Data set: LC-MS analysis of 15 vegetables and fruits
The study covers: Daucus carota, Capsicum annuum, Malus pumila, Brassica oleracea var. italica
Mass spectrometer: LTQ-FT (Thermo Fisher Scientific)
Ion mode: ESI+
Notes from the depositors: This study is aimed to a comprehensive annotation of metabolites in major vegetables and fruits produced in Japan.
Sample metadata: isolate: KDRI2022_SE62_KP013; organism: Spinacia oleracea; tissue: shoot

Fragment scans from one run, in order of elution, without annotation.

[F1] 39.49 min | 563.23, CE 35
<mz>189.08 230.67 258.21 315.32 401.58 402.23 433.98 448.64 474.38 503.13 507.75 512.10 514.46 518.05 519.01 528.49 534.57 536.42 541.53 546.21 551.71 554.63</mz>
<I>0.30 0.33 0.18 0.28 0.21 0.19 0.18 0.17 0.17 0.29 0.38 0.37 0.28 0.24 0.19 0.28 0.26 0.27 0.26 1.00 0.28 0.46</I>

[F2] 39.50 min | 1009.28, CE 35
<mz>339.21 348.16 358.24 377.20 415.39 449.05 508.90 554.09 754.49 782.56 802.03 881.24 894.27 907.27 912.41 928.51 961.43 987.83 992.36 993.22 996.48 998.82</mz>
<I>0.24 0.28 0.12 0.15 0.22 0.15 0.34 0.34 0.31 0.13 0.31 0.21 0.37 0.16 0.17 0.43 0.22 1.00 0.67 0.38 0.50 0.49</I>

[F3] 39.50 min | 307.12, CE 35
<mz>98.83 109.00 132.98 149.07 153.01 173.06 190.99 209.08 227.05 261.03 289.01 292.11</mz>
<I>0.24 0.02 0.13 0.02 0.03 0.19 0.68 1.00 0.19 0.03 0.28 0.09</I>

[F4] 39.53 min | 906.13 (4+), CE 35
<mz>841.62 877.52 878.32 890.70 893.16 895.09 1082.45 1083.20 1088.27 1088.89 1109.52 1115.53 1116.41 1120.55 1121.62 1126.34 1132.55 1153.73 1159.11 1159.79 1164.73 1170.82</mz>
<I>0.06 0.06 0.06 0.13 0.06 0.08 0.18 0.08 0.20 0.30 0.07 0.40 0.07 0.07 1.00 0.10 0.12 0.07 0.09 0.12 0.07 0.22</I>

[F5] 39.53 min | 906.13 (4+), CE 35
<mz>836.89 841.53 878.16 890.63 893.07 894.84 1016.83 1076.72 1082.49 1088.20 1088.83 1109.93 1115.57 1121.48 1125.91 1126.56 1132.13 1153.33 1159.33 1160.03 1164.73 1170.54</mz>
<I>0.04 0.04 0.07 0.07 0.06 0.08 0.06 0.05 0.20 0.25 0.17 0.06 0.30 1.00 0.06 0.06 0.15 0.12 0.16 0.09 0.13 0.23</I>

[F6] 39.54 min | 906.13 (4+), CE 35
<mz>877.95 878.75 891.09 894.93 1081.98 1082.69 1088.45 1089.36 1109.49 1115.46 1116.23 1121.29 1121.99 1132.12 1132.88 1153.47 1158.76 1159.65 1164.25 1165.02 1169.65 1170.93</mz>
<I>0.11 0.10 0.14 0.12 0.10 0.34 0.67 0.17 0.14 0.48 0.20 0.99 1.00 0.24 0.14 0.15 0.12 0.19 0.20 0.15 0.11 0.39</I>

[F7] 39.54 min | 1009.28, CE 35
<mz>563.29 578.02 670.47 671.56 737.68 740.49 789.41 805.30 829.35 833.19 846.98 876.34 877.21 932.43 943.48 960.14 977.55</mz>
<I>0.37 0.13 0.57 0.54 1.00 0.18 0.12 0.17 0.73 0.13 0.19 0.16 0.34 0.49 0.26 0.29 0.78</I>

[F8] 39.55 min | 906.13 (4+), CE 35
<mz>890.63 893.20 895.15 1082.28 1083.00 1084.27 1088.66 1109.71 1115.50 1116.28 1121.82 1122.88 1126.37 1132.13 1132.99 1147.68 1153.52 1159.57 1160.44 1164.63 1165.72 1170.99</mz>
<I>0.05 0.10 0.11 0.06 0.17 0.06 0.39 0.06 0.26 0.18 1.00 0.07 0.11 0.11 0.10 0.05 0.09 0.15 0.05 0.09 0.05 0.17</I>

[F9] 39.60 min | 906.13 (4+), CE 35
<mz>878.40 890.75 893.07 895.18 1076.47 1082.61 1088.01 1088.65 1115.44 1116.09 1120.95 1121.75 1125.83 1126.72 1132.25 1153.55 1158.57 1159.19 1159.93 1164.53 1170.09 1170.89</mz>
<I>0.08 0.08 0.07 0.10 0.09 0.23 0.13 0.37 0.28 0.11 0.33 1.00 0.07 0.12 0.20 0.06 0.09 0.11 0.11 0.07 0.08 0.16</I>

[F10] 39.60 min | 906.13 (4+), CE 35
<mz>878.11 890.47 894.84 1076.49 1082.18 1082.90 1084.04 1088.53 1109.37 1115.22 1115.96 1121.46 1126.25 1131.95 1132.60 1153.46 1158.39 1159.54 1164.27 1164.92 1170.09 1170.81</mz>
<I>0.08 0.08 0.06 0.07 0.12 0.09 0.05 0.41 0.08 0.20 0.12 1.00 0.16 0.15 0.08 0.11 0.05 0.23 0.05 0.06 0.07 0.17</I>

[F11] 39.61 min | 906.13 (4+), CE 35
<mz>877.99 891.05 892.93 894.84 1082.46 1083.31 1088.60 1115.49 1116.28 1121.21 1121.95 1126.70 1131.84 1132.65 1153.77 1159.43 1160.22 1164.36 1165.32 1170.03 1170.88 1171.55</mz>
<I>0.12 0.10 0.08 0.13 0.22 0.13 0.59 0.39 0.23 0.56 1.00 0.13 0.07 0.15 0.15 0.26 0.09 0.17 0.08 0.16 0.20 0.09</I>

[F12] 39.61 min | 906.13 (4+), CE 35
<mz>869.88 878.40 890.98 893.29 895.32 1017.07 1082.49 1083.22 1088.79 1089.82 1110.40 1115.16 1116.04 1121.19 1121.97 1126.36 1132.63 1154.06 1159.21 1160.02 1164.53 1170.84</mz>
<I>0.09 0.13 0.12 0.11 0.16 0.07 0.18 0.15 0.51 0.08 0.11 0.11 0.37 0.49 1.00 0.07 0.17 0.13 0.16 0.18 0.16 0.24</I>

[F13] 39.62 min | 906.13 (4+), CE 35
<mz>869.39 890.47 893.02 894.81 1016.52 1053.80 1082.15 1082.90 1088.42 1115.28 1115.90 1119.98 1121.30 1126.05 1126.89 1131.94 1153.40 1158.76 1159.51 1164.50 1169.01 1170.38</mz>
<I>0.05 0.07 0.09 0.11 0.04 0.05 0.13 0.05 0.42 0.15 0.06 0.06 1.00 0.08 0.05 0.20 0.09 0.08 0.15 0.08 0.05 0.16</I>

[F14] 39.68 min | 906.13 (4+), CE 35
<mz>890.63 893.13 894.99 1072.75 1076.78 1082.50 1088.19 1088.86 1109.62 1115.05 1115.70 1121.24 1121.88 1126.19 1126.98 1132.50 1153.00 1153.80 1159.71 1164.81 1170.07 1170.88</mz>
<I>0.18 0.25 0.17 0.09 0.09 0.32 0.34 0.33 0.09 0.14 0.56 0.92 1.00 0.16 0.14 0.19 0.08 0.13 0.25 0.23 0.18 0.15</I>

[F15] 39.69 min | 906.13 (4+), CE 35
<mz>878.08 891.18 893.52 895.07 1072.80 1082.69 1088.33 1089.08 1109.43 1110.29 1115.48 1116.32 1121.23 1122.00 1131.97 1132.76 1153.88 1159.57 1160.18 1164.56 1170.53 1171.16</mz>
<I>0.14 0.07 0.11 0.17 0.08 0.22 0.38 0.29 0.08 0.08 0.41 0.22 0.75 1.00 0.14 0.17 0.12 0.19 0.12 0.26 0.29 0.13</I>

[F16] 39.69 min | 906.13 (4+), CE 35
<mz>878.12 890.53 892.99 895.01 1076.43 1077.70 1082.44 1088.44 1109.69 1115.10 1115.72 1121.45 1123.11 1126.43 1131.71 1132.63 1153.49 1158.54 1159.39 1164.37 1170.51 1524.84</mz>
<I>0.07 0.06 0.13 0.14 0.05 0.04 0.17 0.52 0.06 0.08 0.28 1.00 0.06 0.07 0.07 0.08 0.11 0.05 0.22 0.09 0.28 0.04</I>

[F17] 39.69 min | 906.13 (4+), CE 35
<mz>874.10 878.67 890.81 893.14 895.20 1082.39 1083.07 1088.47 1089.29 1110.31 1115.52 1116.39 1121.54 1122.39 1126.12 1132.15 1132.88 1153.68 1159.62 1164.93 1170.46 1171.30</mz>
<I>0.07 0.19 0.07 0.13 0.15 0.16 0.12 0.42 0.23 0.07 0.27 0.28 1.00 0.47 0.11 0.16 0.09 0.12 0.17 0.09 0.24 0.11</I>

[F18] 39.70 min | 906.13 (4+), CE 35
<mz>878.20 890.49 893.13 894.76 1045.54 1076.13 1082.35 1088.28 1104.81 1115.37 1119.99 1121.33 1126.04 1132.07 1147.34 1153.01 1153.75 1158.56 1159.35 1164.52 1170.42 1524.20</mz>
<I>0.05 0.12 0.10 0.11 0.06 0.08 0.28 0.41 0.05 0.37 0.05 1.00 0.12 0.24 0.06 0.05 0.07 0.06 0.26 0.22 0.21 0.06</I>

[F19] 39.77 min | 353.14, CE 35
<mz>158.96 177.03 206.10 259.90 266.08 275.27 276.82 284.95 294.31 295.31 308.48 311.74 316.94 321.06 330.99 335.06 336.34 336.99 338.45 339.89 343.83 345.10</mz>
<I>0.12 0.42 0.11 0.09 0.13 0.16 0.14 0.11 0.09 0.13 0.16 0.09 0.09 0.13 0.10 1.00 0.20 0.09 0.16 0.13 0.57 0.12</I>

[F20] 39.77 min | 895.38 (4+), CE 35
<mz>859.24 867.04 879.82 884.22 1025.61 1062.35 1068.13 1074.06 1074.83 1100.93 1101.60 1107.07 1107.81 1111.97 1117.61 1118.35 1139.08 1144.71 1145.34 1150.16 1154.99 1156.31</mz>
<I>0.06 0.09 0.07 0.19 0.07 0.07 0.28 0.54 0.15 0.19 0.21 1.00 0.32 0.16 0.14 0.13 0.13 0.09 0.12 0.18 0.08 0.46</I>

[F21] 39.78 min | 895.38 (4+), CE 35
<mz>859.26 862.92 867.39 879.98 884.15 995.60 1002.30 1068.18 1073.96 1074.61 1101.30 1106.45 1107.19 1108.23 1111.74 1112.81 1118.11 1144.37 1145.28 1150.14 1154.64 1156.02</mz>
<I>0.08 0.05 0.10 0.05 0.05 0.06 0.06 0.19 0.34 0.20 0.42 0.06 1.00 0.05 0.11 0.05 0.10 0.05 0.21 0.12 0.04 0.25</I>

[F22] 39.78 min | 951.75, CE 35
<mz>861.83 868.06 909.40 914.21 919.10 922.26 923.84 924.65 925.33 926.54 927.88 929.31 930.43 931.48 932.66 933.91 935.49 936.52 937.86 939.09 939.93 940.86</mz>
<I>0.13 0.16 0.16 0.27 0.32 0.27 0.19 0.20 0.17 0.47 0.23 0.28 0.19 0.81 0.42 0.37 0.61 1.00 0.41 0.38 0.18 0.14</I>

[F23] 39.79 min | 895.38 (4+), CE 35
<mz>862.99 867.49 882.70 884.33 1006.84 1068.21 1074.10 1074.97 1100.93 1101.71 1106.85 1107.62 1117.67 1118.38 1139.67 1144.62 1145.45 1149.51 1150.43 1156.20 1157.04 1503.69</mz>
<I>0.12 0.12 0.08 0.14 0.07 0.22 0.45 0.16 0.19 0.32 0.52 1.00 0.13 0.08 0.07 0.13 0.29 0.10 0.16 0.30 0.11 0.07</I>

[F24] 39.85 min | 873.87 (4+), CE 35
<mz>809.05 845.96 862.55 973.79 1029.83 1039.33 1039.94 1045.34 1046.01 1062.13 1072.86 1078.28 1078.97 1083.70 1089.12 1116.47 1117.31 1122.29 1126.99 1127.71 1459.80 1460.73</mz>
<I>0.07 0.07 0.05 0.05 0.06 0.05 0.10 0.42 0.25 0.05 0.21 1.00 0.80 0.06 0.15 0.24 0.06 0.06 0.09 0.33 0.07 0.05</I>

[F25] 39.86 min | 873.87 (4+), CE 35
<mz>809.01 846.05 862.60 1029.60 1039.53 1040.47 1045.50 1068.14 1072.07 1072.91 1078.48 1079.52 1083.31 1084.44 1089.01 1110.41 1116.05 1116.71 1121.39 1127.19 1127.84 1459.70</mz>
<I>0.04 0.06 0.05 0.03 0.08 0.03 0.40 0.02 0.06 0.10 1.00 0.03 0.05 0.03 0.14 0.03 0.04 0.11 0.04 0.13 0.13 0.03</I>

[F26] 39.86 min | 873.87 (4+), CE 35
<mz>845.94 973.54 1039.39 1040.23 1045.45 1046.23 1068.52 1072.40 1073.25 1077.73 1078.43 1079.31 1083.70 1089.18 1089.87 1110.93 1116.29 1117.03 1121.53 1127.35 1127.99 1459.78</mz>
<I>0.10 0.04 0.05 0.05 0.41 0.16 0.04 0.14 0.05 0.04 1.00 0.42 0.05 0.12 0.06 0.04 0.11 0.12 0.05 0.09 0.18 0.05</I>

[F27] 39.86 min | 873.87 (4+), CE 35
<mz>837.69 845.93 862.74 863.65 1039.48 1040.40 1045.47 1046.30 1072.64 1073.54 1078.01 1078.61 1079.31 1089.05 1089.91 1115.94 1116.56 1117.30 1121.61 1127.40 1128.19 1459.80</mz>
<I>0.07 0.08 0.08 0.06 0.12 0.11 0.59 0.20 0.22 0.09 0.28 1.00 0.73 0.15 0.12 0.07 0.16 0.13 0.09 0.25 0.15 0.07</I>

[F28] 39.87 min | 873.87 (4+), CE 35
<mz>808.98 845.79 862.58 973.64 1029.72 1039.33 1040.21 1044.72 1045.36 1049.12 1072.49 1077.66 1078.39 1079.43 1082.84 1083.63 1089.03 1110.41 1116.48 1121.61 1127.33 1459.72</mz>
<I>0.04 0.07 0.05 0.03 0.03 0.08 0.05 0.03 0.45 0.03 0.18 0.04 1.00 0.03 0.03 0.05 0.13 0.03 0.14 0.07 0.29 0.05</I>

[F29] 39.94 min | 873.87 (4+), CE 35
<mz>845.82 862.93 1040.03 1040.87 1045.28 1045.92 1049.29 1072.44 1073.35 1078.22 1078.87 1079.89 1083.20 1084.01 1088.80 1089.49 1116.25 1116.91 1121.78 1127.36 1128.00 1460.70</mz>
<I>0.11 0.09 0.15 0.07 0.44 0.38 0.05 0.23 0.07 0.81 1.00 0.08 0.06 0.05 0.15 0.22 0.23 0.17 0.07 0.25 0.10 0.06</I>

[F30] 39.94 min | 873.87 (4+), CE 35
<mz>809.42 838.08 845.95 862.82 1029.99 1039.45 1040.13 1045.46 1049.09 1051.60 1068.39 1072.72 1078.04 1078.65 1088.91 1089.56 1096.71 1116.06 1116.74 1121.47 1127.50 1459.84</mz>
<I>0.05 0.04 0.14 0.07 0.07 0.05 0.06 0.53 0.06 0.05 0.05 0.19 0.46 1.00 0.13 0.05 0.04 0.11 0.16 0.06 0.31 0.05</I>

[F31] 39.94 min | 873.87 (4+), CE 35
<mz>809.23 846.21 862.89 973.71 1029.79 1039.55 1040.87 1045.50 1046.27 1072.66 1073.52 1078.34 1079.16 1088.88 1089.72 1116.49 1117.27 1121.28 1122.24 1127.48 1128.21 1459.55</mz>
<I>0.04 0.05 0.06 0.06 0.06 0.11 0.06 0.54 0.17 0.26 0.06 1.00 0.62 0.12 0.15 0.16 0.11 0.05 0.06 0.20 0.18 0.05</I>

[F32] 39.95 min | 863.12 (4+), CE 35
<mz>835.07 1015.27 1025.42 1026.52 1030.47 1031.30 1053.78 1054.82 1058.18 1058.87 1064.28 1068.69 1069.73 1074.94 1075.64 1101.91 1102.72 1107.11 1112.91 1113.58 1438.05 1439.16</mz>
<I>0.07 0.03 0.06 0.04 0.03 0.38 0.02 0.03 0.07 0.06 1.00 0.02 0.03 0.10 0.02 0.09 0.07 0.04 0.10 0.16 0.03 0.03</I>

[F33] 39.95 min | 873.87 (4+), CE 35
<mz>809.13 837.53 845.83 1002.01 1029.74 1033.50 1039.34 1045.05 1045.66 1049.19 1067.72 1072.05 1072.69 1078.35 1083.34 1088.97 1110.37 1116.45 1126.87 1127.62 1459.76 1502.96</mz>
<I>0.06 0.05 0.08 0.04 0.04 0.03 0.08 0.19 0.25 0.04 0.03 0.03 0.12 1.00 0.05 0.15 0.04 0.17 0.07 0.20 0.05 0.03</I>

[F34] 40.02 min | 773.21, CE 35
<mz>302.10 317.08 359.17 449.23 478.95 611.04 640.91</mz>
<I>0.09 1.00 0.04 0.06 0.08 0.06 0.17</I>

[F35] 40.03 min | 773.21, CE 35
<mz>303.10 316.93 318.11 367.23 449.09 462.12 480.05 525.34 572.15 598.35 612.09 640.71 641.66 642.27 726.16 748.66 753.79 755.11 756.20 758.64 759.79 764.59</mz>
<I>0.08 0.75 1.00 0.11 0.08 0.11 0.10 0.10 0.12 0.23 0.25 0.09 0.17 0.10 0.19 0.24 0.26 0.10 0.28 0.23 0.13 0.15</I>

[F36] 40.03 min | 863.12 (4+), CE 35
<mz>834.85 835.48 847.75 849.86 852.08 1024.78 1025.48 1030.82 1031.43 1052.06 1057.69 1058.41 1063.72 1064.42 1074.60 1075.32 1101.89 1102.66 1107.38 1112.67 1113.38 1438.18</mz>
<I>0.06 0.04 0.04 0.03 0.03 0.05 0.05 0.16 0.30 0.04 0.04 0.11 0.25 1.00 0.09 0.09 0.12 0.07 0.05 0.08 0.25 0.03</I>

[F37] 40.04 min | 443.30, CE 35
<mz>155.96 157.00 158.04 174.97 226.14 228.17 253.16 254.12 269.16 271.08 288.25 401.29 425.28</mz>
<I>0.29 0.05 0.13 0.68 0.03 0.03 0.03 0.02 0.03 1.00 0.10 0.06 0.34</I>

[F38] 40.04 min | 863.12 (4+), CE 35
<mz>798.74 834.94 987.62 1025.53 1026.45 1031.00 1031.73 1034.50 1054.18 1058.22 1059.27 1064.12 1064.96 1074.69 1075.38 1095.94 1102.16 1103.15 1107.92 1113.24 1113.94 1482.37</mz>
<I>0.06 0.08 0.05 0.09 0.04 0.33 0.28 0.05 0.04 0.14 0.04 1.00 0.50 0.10 0.06 0.06 0.21 0.07 0.04 0.26 0.11 0.04</I>

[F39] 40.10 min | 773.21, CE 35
<mz>301.27 302.12 317.15 359.13 449.19 478.93 611.14 640.97 754.17</mz>
<I>0.02 0.09 1.00 0.04 0.08 0.10 0.07 0.15 0.02</I>

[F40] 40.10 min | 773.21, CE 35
<mz>301.13 301.98 317.04 318.17 359.14 449.11 478.94 611.07 640.89</mz>
<I>0.03 0.07 1.00 0.03 0.05 0.07 0.08 0.07 0.19</I>

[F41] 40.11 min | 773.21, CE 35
<mz>317.08 318.07 319.11 449.38 463.08 514.28 595.30 598.48 599.40 641.12 642.88 666.02 667.73 686.42 700.94 714.61 728.82 732.50 742.39 750.42 757.07 759.70</mz>
<I>1.00 0.76 0.24 0.09 0.10 0.11 0.09 0.13 0.17 0.14 0.28 0.09 0.13 0.15 0.11 0.12 0.23 0.19 0.73 0.30 0.19 0.15</I>

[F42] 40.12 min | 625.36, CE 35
<mz>284.26 299.07 301.17 409.28 427.16 445.29 448.72 463.19 477.39 478.37 509.78 586.27 589.14 592.20 593.16 595.21 597.03 606.58 607.28 608.49 609.20 610.25</mz>
<I>0.06 0.04 0.22 0.05 0.65 1.00 0.07 0.43 0.02 0.04 0.02 0.04 0.11 0.08 0.10 0.05 0.03 0.07 0.27 0.03 0.05 0.03</I>

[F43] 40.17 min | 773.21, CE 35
<mz>302.11 317.14 359.10 449.16 479.02 611.20 640.84</mz>
<I>0.09 1.00 0.03 0.08 0.09 0.06 0.15</I>

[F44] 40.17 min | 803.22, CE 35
<mz>273.12 332.10 429.24 498.10 502.85 520.18 546.44 567.26 574.18 641.27 646.10 670.73 672.33 687.43 698.29 747.81 751.65 759.37 761.21 769.24 784.46 785.31</mz>
<I>0.12 0.67 0.13 0.33 0.10 0.38 0.09 0.29 1.00 0.16 0.08 0.31 0.08 0.18 0.22 0.24 0.42 0.34 0.54 0.46 0.09 0.81</I>

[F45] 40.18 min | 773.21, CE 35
<mz>317.16 317.97 414.36 439.17 450.18 475.21 530.33 598.21 611.10 612.22 621.60 624.46 639.48 644.07 694.67 719.68 724.33 730.54 740.80 751.07 757.74 758.62</mz>
<I>0.54 0.24 0.28 0.32 0.32 0.36 0.24 1.00 0.31 0.43 0.82 0.24 0.32 0.25 0.21 0.44 0.35 0.34 0.24 0.37 0.26 0.33</I>

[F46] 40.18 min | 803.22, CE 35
<mz>332.16 333.16 347.06 348.15 389.14 390.10 479.22 480.14 491.77 509.15 510.07 545.53 574.27 641.15 642.09 655.48 670.95 671.88 723.39 760.34 784.69 792.64</mz>
<I>0.09 0.06 1.00 0.58 0.16 0.07 0.12 0.11 0.08 0.09 0.04 0.04 0.12 0.12 0.07 0.03 0.18 0.14 0.12 0.09 0.13 0.04</I>

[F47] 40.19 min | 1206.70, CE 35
<mz>1153.34 1164.30 1165.99 1167.41 1170.67 1172.37 1173.45 1174.44 1176.88 1178.02 1179.02 1179.91 1181.03 1181.73 1182.46 1184.43 1186.97 1187.95 1189.99 1191.06 1191.96 1193.01</mz>
<I>0.20 0.21 0.20 0.28 0.17 0.19 0.90 0.26 0.36 0.15 0.22 0.21 0.26 0.17 0.54 1.00 0.60 0.48 0.41 0.25 0.31 0.45</I>

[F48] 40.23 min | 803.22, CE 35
<mz>331.08 347.15 389.18 479.17 491.23 509.16 521.02 546.20 574.50 580.28 641.25 670.79 714.50 719.39 753.96 764.39 766.50 769.14 771.37 781.85 785.14 791.16</mz>
<I>0.04 1.00 0.49 0.40 0.08 0.16 0.06 0.05 0.13 0.05 0.31 0.17 0.05 0.04 0.05 0.05 0.05 0.04 0.05 0.21 0.10 0.09</I>

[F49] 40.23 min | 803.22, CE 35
<mz>332.05 347.07 348.05 389.14 390.12 479.15 480.20 491.13 509.07 521.22 574.31 641.07 642.16 670.85 672.14</mz>
<I>0.11 1.00 0.12 0.09 0.04 0.24 0.05 0.06 0.10 0.02 0.02 0.15 0.04 0.16 0.03</I>

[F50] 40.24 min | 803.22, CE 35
<mz>347.10 348.13 349.17 389.22 391.05 479.26 480.09 511.19 575.56 588.45 642.50 643.16 673.11 692.64 728.26 762.84 770.16 772.72 773.38 775.34 787.19 788.36</mz>
<I>0.94 0.58 0.92 0.21 0.27 0.35 0.29 0.27 0.54 0.16 0.40 0.47 0.40 0.19 0.19 0.18 0.44 0.18 1.00 0.23 0.34 0.76</I>

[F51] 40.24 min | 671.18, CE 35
<mz>332.10 347.09 508.93</mz>
<I>0.03 1.00 0.06</I>

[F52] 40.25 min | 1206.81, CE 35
<mz>1153.53 1159.87 1164.29 1168.29 1169.24 1170.41 1172.89 1173.81 1178.43 1179.14 1180.21 1181.11 1181.92 1182.68 1184.44 1185.49 1186.77 1187.55 1188.76 1190.08 1193.01 1193.80</mz>
<I>0.20 0.21 0.35 0.39 0.22 0.26 0.31 0.70 0.21 0.24 0.33 0.25 0.21 0.27 1.00 0.31 0.41 0.66 0.30 0.32 0.22 0.23</I>

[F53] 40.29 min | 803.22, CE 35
<mz>332.09 347.05 389.10 479.17 491.18 509.06 641.02 670.84</mz>
<I>0.14 1.00 0.11 0.19 0.03 0.11 0.12 0.11</I>

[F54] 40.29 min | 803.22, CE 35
<mz>332.08 347.06 389.12 479.11 491.14 509.04 641.06 670.88</mz>
<I>0.12 1.00 0.08 0.10 0.02 0.08 0.09 0.17</I>

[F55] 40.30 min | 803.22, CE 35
<mz>331.46 332.19 334.19 347.10 348.15 349.22 391.34 479.04 480.98 487.22 492.50 509.77 673.04 752.33 755.88 756.50 770.25 771.93 773.34 787.19 788.17 793.32</mz>
<I>0.09 0.15 0.11 0.62 0.75 0.36 0.14 0.13 0.21 0.09 0.09 0.12 0.16 0.11 0.19 0.28 0.37 0.14 0.79 0.30 1.00 0.15</I>

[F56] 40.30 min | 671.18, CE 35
<mz>332.04 347.09 509.09</mz>
<I>0.04 1.00 0.07</I>

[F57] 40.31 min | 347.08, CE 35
<mz>332.05 333.07</mz>
<I>1.00 0.10</I>

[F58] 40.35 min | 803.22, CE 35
<mz>332.03 347.08 347.96 349.07 389.29 478.91 480.07 511.20 641.27 643.01 672.41 726.30 728.04 752.21 755.16 756.41 761.37 770.14 773.33 787.31 788.31 789.42</mz>
<I>0.04 0.26 0.16 0.19 0.05 0.08 0.06 0.06 0.09 0.07 0.07 0.14 0.07 0.07 0.07 0.42 0.09 0.19 0.78 0.33 1.00 0.05</I>

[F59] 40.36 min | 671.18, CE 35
<mz>332.12 347.07 508.92</mz>
<I>0.04 1.00 0.07</I>

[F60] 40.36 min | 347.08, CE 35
<mz>332.06 333.02</mz>
<I>1.00 0.12</I>
